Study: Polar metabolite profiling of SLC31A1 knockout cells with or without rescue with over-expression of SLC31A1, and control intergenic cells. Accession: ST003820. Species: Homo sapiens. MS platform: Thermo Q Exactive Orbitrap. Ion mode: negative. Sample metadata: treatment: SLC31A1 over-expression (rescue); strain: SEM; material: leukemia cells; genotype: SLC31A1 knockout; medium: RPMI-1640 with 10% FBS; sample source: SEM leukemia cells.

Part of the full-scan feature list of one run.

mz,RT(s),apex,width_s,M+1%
261.996,296,9.8e6,100,-
309.985,296,9.7e6,91,-
201.992,296,4.9e6,24,-
306.985,298,7.4e8,105,-
154.996,298,4.8e6,13,-
258.000,299,9.1e6,64,-
201.021,299,4.0e6,35,-
204.979,301,6.8e6,75,-
87.885,302,2.8e7,41,-
139.989,302,2.3e7,17,-
307.989,304,9.9e7,103,-
394.993,304,2.6e7,96,-
199.010,304,1.7e7,103,-
154.995,304,4.6e6,11,-
395.179,306,4.3e6,21,-
232.974,307,1.7e7,102,-
232.986,307,4.4e6,11,-
262.989,309,7.6e6,36,-
306.971,309,4.5e6,59,-
153.997,310,6.9e8,111,-
308.981,310,6.8e7,103,-
394.944,310,3.1e7,74,-
87.885,310,3.0e7,8,-
87.883,310,1.8e7,57,-
307.004,310,4.9e6,100,-
394.908,310,4.4e6,6,-
394.923,310,4.1e6,8,-
395.181,310,4.1e6,14,-
260.993,312,6.1e7,103,-
394.931,312,1.3e7,78,-
154.996,312,6.4e6,10,-
398.968,314,9.1e6,54,-
110.991,315,3.2e7,16,-
398.956,315,8.5e6,46,-
257.873,317,4.1e6,14,-
277.995,318,6.9e6,50,-
395.008,318,5.9e6,44,-
306.971,318,4.1e6,21,-
394.987,320,1.8e7,83,-
791.014,321,7.2e6,22,-
276.988,323,3.2e7,90,-
395.000,323,1.2e7,64,-
394.923,323,7.5e6,16,-
257.960,323,4.2e6,7,-
394.965,325,4.3e9,103,16
321.985,325,5.8e6,31,-
87.995,325,5.1e6,59,-
790.938,326,9.1e8,65,34
87.885,326,3.5e7,16,-
87.883,326,2.1e7,17,-
87.996,326,1.1e7,54,-
98.743,326,7.1e6,106,-
394.900,326,4.2e6,8,-
397.964,328,5.7e7,103,-
395.174,328,5.2e6,72,-
394.938,329,3.0e7,98,-
123.999,329,1.1e7,105,-
394.759,329,4.9e6,78,-
394.916,329,4.5e6,7,-
154.996,331,6.0e6,13,-
233.982,331,4.4e6,6,-
110.991,333,4.1e7,10,-
215.995,333,6.9e6,21,-
175.010,333,4.2e6,10,-
228.013,337,8.1e7,22,16
198.014,337,1.9e7,22,-
416.947,337,5.6e6,12,25
269.039,339,6.1e7,26,16
272.002,339,4.1e7,21,15
130.087,339,2.6e7,8,-
94.981,339,1.6e7,8,-
199.022,339,5.9e6,21,-
759.969,341,1.7e7,43,-
319.003,341,5.9e6,24,-
276.017,344,2.2e7,33,11
245.015,344,2.0e7,34,10
760.964,344,9.0e6,44,34
246.023,344,6.4e6,32,-
277.009,345,7.6e6,34,-
758.966,345,5.1e7,43,-
316.040,347,7.4e6,35,20
275.013,348,1.7e8,35,-
362.993,348,1.5e8,36,-
94.981,348,2.0e7,13,-
89.025,350,6.2e7,13,3
363.997,352,2.5e7,36,-
217.020,352,6.4e6,36,-
726.994,358,3.5e7,29,35
130.087,363,3.4e7,14,7
137.105,363,1.0e7,38,-
187.042,372,2.0e7,13,8
186.046,372,5.2e6,11,-
257.982,380,8.6e7,3,13
229.987,380,8.6e6,3,9
426.938,387,4.4e6,85,18
257.982,412,4.7e7,3,13
350.975,412,7.2e6,3,16
128.035,414,2.0e8,8,4
364.991,415,6.8e8,7,16
464.917,415,6.1e6,7,24
153.997,415,6.4e7,35,-
321.001,415,2.4e7,7,13
146.046,415,2.3e7,8,6
165.997,415,1.2e7,10,10
730.990,415,5.2e6,6,32
120.999,415,4.9e6,10,-
191.020,415,4.9e6,8,-
595.976,415,4.7e6,6,19
274.000,416,2.7e7,7,13
230.010,417,8.4e6,7,14
123.999,417,8.3e6,10,6
147.030,417,6.9e6,8,-
141.031,417,6.4e6,8,-
193.035,417,4.3e6,10,-
593.960,418,9.8e6,10,22
625.950,420,4.5e6,70,30
161.009,422,2.6e7,5,-
75.009,425,5.1e7,6,3
126.905,425,6.2e6,6,-
161.009,426,6.8e7,8,5
331.012,426,5.4e7,8,11
99.009,426,4.3e7,11,4
159.011,426,3.6e7,8,4
245.011,426,1.7e7,8,8
330.015,426,1.3e7,8,-
158.014,426,8.7e6,8,7
122.086,426,6.7e6,8,-
323.026,426,6.3e6,8,12
244.015,426,4.2e6,8,-
556.982,426,4.2e6,14,-
75.009,428,5.8e7,8,2
116.072,430,1.2e7,14,6
122.086,431,7.0e6,8,-
153.997,441,4.6e7,21,-
171.041,441,1.5e7,10,6
333.019,442,2.4e7,15,16
289.029,442,1.3e7,15,13
494.891,442,1.0e7,28,-
242.028,442,5.6e6,14,17
152.996,442,5.6e6,11,-
114.056,444,4.4e7,17,6
153.997,445,4.5e7,6,-
194.906,450,4.6e6,21,-
105.019,453,2.2e7,5,-
180.067,457,9.2e6,16,-
190.094,458,7.8e6,14,-
219.032,461,2.7e8,16,7
218.036,461,6.8e7,18,-
105.019,463,2.4e8,10,3
253.002,464,4.7e6,15,7
105.019,471,1.4e8,8,-
153.997,474,4.4e7,24,-
94.981,476,3.8e7,53,-
790.939,476,1.0e7,26,-
190.036,477,4.7e6,34,8
130.015,479,5.7e6,32,-
625.950,479,5.4e6,21,26
249.042,479,4.2e6,21,7
194.906,482,9.4e6,22,-
94.981,487,3.8e7,14,-
494.891,488,1.0e7,32,-
94.981,501,3.5e7,10,-
133.014,501,3.3e7,24,-
201.052,501,2.9e7,11,8
305.032,501,8.0e6,14,12
345.075,501,5.6e6,8,13
373.070,501,5.4e6,10,12
103.004,504,3.1e7,18,-
245.043,506,1.4e7,10,9
309.064,508,1.0e8,13,10
308.067,508,2.4e7,13,-
339.074,508,1.1e7,10,12
336.062,508,9.2e6,16,-
165.040,509,1.4e8,13,5
135.030,511,6.1e8,11,5
96.970,511,1.2e7,6,-
75.009,511,5.0e6,8,-
316.991,511,5.0e6,11,-
163.025,514,1.5e8,22,-
279.053,515,4.5e8,11,9
278.057,515,1.1e8,11,-
307.048,516,3.5e8,5,10
335.043,516,9.9e7,7,10
306.052,516,9.0e7,5,-
277.038,516,6.5e7,4,10
337.059,516,3.9e7,16,12
334.047,516,2.4e7,7,-
305.033,516,1.8e7,6,8
276.041,516,1.7e7,4,-
263.058,516,7.2e6,5,6
304.036,516,5.0e6,6,-
233.047,516,4.4e6,6,-
394.965,517,2.9e9,4,17
790.938,517,3.6e8,5,33
306.986,517,2.9e8,4,12
153.997,517,2.3e8,5,6
257.982,517,6.1e7,3,-
169.992,517,2.3e7,5,-
259.984,517,2.0e7,3,-
260.993,517,1.9e7,4,17
152.989,517,1.8e7,5,-
276.987,517,1.6e7,4,-
426.937,517,1.2e7,4,10
350.975,517,1.1e7,3,13
625.950,517,9.0e6,5,29
494.891,517,5.3e6,5,-
98.743,517,5.1e6,5,-
398.957,517,4.7e6,5,-
364.991,517,4.6e6,11,20
416.947,517,4.2e6,5,-
249.042,519,1.0e7,5,-
105.019,519,6.1e6,21,-
138.020,519,5.9e6,24,-
362.993,519,4.3e6,5,-
133.014,520,7.4e7,10,4
103.004,520,7.1e7,8,3
239.004,520,1.9e7,6,-
135.895,520,1.8e7,16,-
266.999,520,1.4e7,6,4
320.998,520,9.1e6,4,-
164.028,520,8.7e6,8,-
98.967,520,6.5e6,17,-
344.976,520,6.2e6,5,13
269.014,520,5.6e6,5,-
92.928,520,5.4e6,5,-
316.981,520,4.9e6,6,-
238.007,520,4.6e6,6,-
362.054,520,4.1e6,6,14
190.036,522,9.0e7,11,6
145.014,522,8.3e7,16,6
182.010,522,1.1e7,19,-
236.988,522,1.1e7,8,-
88.040,522,1.0e7,11,-
88.004,522,8.8e6,11,-
160.025,522,8.1e6,11,-
229.976,522,6.6e6,17,-
194.906,522,6.4e6,14,-
115.004,522,5.0e6,19,-
213.982,522,4.8e6,19,-
101.024,522,4.2e6,10,-
249.043,525,7.9e6,6,-
363.038,525,5.5e6,13,-
362.994,525,4.3e6,3,18
286.912,527,8.6e6,11,-
232.925,527,6.7e6,11,-
198.954,527,6.7e6,14,-
94.925,527,4.4e6,14,-
288.909,527,4.0e6,11,-
208.935,528,2.7e7,14,-
118.051,528,1.7e7,6,6
210.932,528,1.2e7,13,-
162.843,528,4.7e6,10,-
129.019,530,8.4e7,11,5
215.033,530,6.8e7,13,7
87.009,530,5.0e7,5,-
191.020,530,3.1e7,11,6
154.062,530,2.7e7,8,6
308.099,530,1.7e7,8,12
371.020,530,8.8e6,8,15
85.030,530,5.8e6,11,-
123.061,530,5.2e6,8,-
99.926,530,4.3e6,16,-
164.840,530,4.2e6,11,-
134.895,531,1.9e8,25,-
331.072,531,1.4e8,7,11
161.009,531,8.0e7,6,6
136.892,531,6.3e7,25,-
153.997,531,4.0e7,11,-
135.895,531,2.2e7,11,-
231.062,531,2.0e7,5,7
163.073,531,1.9e7,8,-
99.009,531,1.6e7,8,-
272.089,531,1.3e7,6,9
168.012,531,1.1e7,5,-
132.900,531,8.4e6,25,-
130.051,531,7.0e6,13,-
334.076,531,6.5e6,7,11
165.040,533,1.9e8,5,-
89.025,533,1.1e7,10,-
269.014,533,8.3e6,6,-
71.014,533,7.5e6,10,-
117.019,533,7.1e6,10,-
379.033,533,6.1e6,5,13
242.080,534,1.4e7,12,9
255.992,534,1.2e7,6,9
307.048,534,6.0e6,6,13
353.090,534,6.0e6,5,14
351.038,534,4.5e6,5,10
349.023,534,4.1e6,5,-
168.012,535,2.5e7,11,7
335.043,535,2.1e7,12,10
96.970,535,2.1e7,21,-
365.054,535,1.8e7,6,15
195.051,535,1.7e7,14,8
292.073,535,1.6e7,12,9
337.059,535,1.5e7,12,11
137.892,535,8.6e6,30,-
98.967,535,8.1e6,14,-
265.037,535,5.5e6,14,10
334.047,535,5.0e6,12,-
179.020,535,4.6e6,13,-
364.058,535,4.4e6,5,-
353.054,536,3.0e7,14,13
309.064,536,1.0e7,13,12
339.074,539,2.6e8,8,11
165.040,539,2.0e8,11,6
338.078,539,6.5e7,8,-
369.085,539,1.8e7,9,11
352.057,539,7.3e6,14,-
171.006,539,6.5e6,8,-
368.089,539,4.4e6,8,-
96.970,543,1.1e7,6,-
88.040,543,5.9e6,11,3
394.965,544,6.0e8,2,17
153.997,544,6.7e7,10,-
306.985,544,5.2e7,2,14
257.982,544,3.0e7,2,14
790.939,544,2.9e7,6,37
169.992,544,7.2e6,6,-
152.989,544,5.2e6,6,7
350.975,544,4.2e6,2,14
138.986,544,4.0e6,6,-
260.993,544,3.9e6,2,9
116.929,546,4.0e6,14,-
139.985,547,4.9e6,17,-
394.966,548,3.9e8,3,18
306.986,548,3.7e7,3,13
494.891,548,1.9e7,3,24
257.982,548,1.3e7,3,13
153.997,554,3.4e7,8,-
662.103,558,6.0e6,14,24
145.062,560,5.3e7,14,6
94.981,560,4.4e7,19,-
540.055,560,6.2e6,14,17
127.051,560,4.5e6,14,5
217.035,562,1.6e7,13,9
218.067,562,4.6e6,13,9
153.997,563,3.8e7,10,-
106.996,563,4.3e6,30,-
124.007,565,8.0e7,13,2
94.981,565,5.1e7,11,-
456.087,565,9.1e6,14,15
76.970,565,4.6e6,30,-
131.046,568,1.8e7,10,4
188.056,573,2.1e7,13,8
161.046,573,7.8e6,10,9
106.996,573,4.6e6,16,-
272.883,574,7.9e6,16,-
153.997,576,4.0e7,14,-
194.906,576,2.6e7,22,-
116.929,576,6.3e6,35,-
94.981,578,4.3e7,6,-
182.010,578,1.2e7,8,-
195.906,578,4.5e6,22,-
329.902,580,1.3e7,8,14
229.977,581,1.3e7,11,7
460.961,581,5.9e6,6,15
138.020,582,4.4e6,13,6
153.997,586,4.9e7,16,-
297.912,586,1.7e7,18,11
104.035,586,6.6e6,13,3
129.019,586,6.1e6,16,5
183.971,586,5.0e6,18,-
87.009,586,4.7e6,24,4
245.971,587,4.7e6,18,-
174.041,587,1.4e8,5,-
214.049,587,2.0e7,11,5
74.025,587,7.9e6,13,-
315.081,590,5.0e6,12,17
146.046,592,5.1e8,13,6
244.059,593,1.7e7,13,7
329.112,593,9.0e6,8,14
128.035,594,8.7e7,18,5
102.056,594,2.8e7,13,5
182.059,594,2.8e7,14,6
96.970,594,2.7e7,14,-
175.044,594,1.8e7,13,13
130.051,594,1.5e7,14,6
168.043,594,7.7e6,11,6
152.060,594,4.5e6,13,-
114.020,594,4.0e6,14,-
218.067,595,1.3e7,11,9
168.028,595,4.3e6,16,-
132.030,598,1.1e7,6,-
503.055,603,1.3e8,13,20
153.997,603,7.3e7,13,-
304.061,603,3.1e7,13,10
506.059,603,7.8e6,13,15
75.009,603,4.6e6,11,-
171.006,606,2.4e7,10,4
270.932,606,8.2e6,11,-
221.030,606,5.3e6,11,9
494.891,608,6.2e6,24,22
134.895,608,5.7e6,6,-
257.982,608,5.1e6,3,11
426.023,609,1.5e7,13,11
194.906,613,1.2e7,26,-
116.929,613,4.1e6,50,-
164.057,614,9.4e6,18,6
277.944,615,1.1e8,18,7
